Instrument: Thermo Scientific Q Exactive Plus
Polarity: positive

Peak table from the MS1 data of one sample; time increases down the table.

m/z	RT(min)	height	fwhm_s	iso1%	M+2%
378.2410	7.73	7.6e5	6	38	-
371.2159	7.77	8.6e5	10	34	-
518.3168	7.77	8.5e5	9	37	-
724.3960	7.77	5.7e5	10	35	11
393.2644	7.79	3.1e6	4	42	-
400.2178	7.79	1.3e6	5	17	-
723.4373	7.79	1.1e6	3	30	-
768.4949	7.79	7.5e5	4	37	-
381.7266	7.79	6.3e5	3	24	-
384.7514	7.79	5.2e5	3	49	-
360.2069	7.81	1.5e6	4	33	-
562.3070	7.81	8.5e5	10	27	-
368.7202	7.81	7.6e5	5	33	-
337.1759	7.83	1.1e6	8	18	-
424.1900	7.84	1.9e6	4	22	-
303.1704	7.84	1.2e6	6	20	-
198.1125	7.84	4.6e5	5	-	-
431.2725	7.85	9.5e5	9	39	-
421.2592	7.87	2.0e6	3	34	-
754.4429	7.87	1.6e6	10	36	10
412.7461	7.87	8.4e5	4	37	-
321.1447	7.87	6.9e5	6	18	-
192.1595	7.87	5.2e5	3	-	-
404.2326	7.87	4.7e5	4	38	-
380.2004	7.88	1.7e6	3	18	-
430.3012	7.89	4.7e5	7	20	-
369.2122	7.91	2.6e6	6	40	-
400.2541	7.91	1.2e6	7	41	-
540.3298	7.91	5.8e5	8	62	-
575.3274	7.93	1.3e6	4	25	-
569.3295	7.95	6.6e5	4	24	-
406.7642	7.95	5.9e5	3	42	-
767.4635	7.95	5.1e5	4	32	-
305.1861	7.95	4.6e5	4	28	-
415.2774	7.96	3.6e6	4	37	-
393.2291	7.96	1.2e6	10	36	-
471.2411	7.96	1.1e6	3	24	-
812.5210	7.96	7.5e5	4	40	-
403.7396	7.96	6.0e5	4	45	-
355.2631	7.96	4.8e5	3	-	-
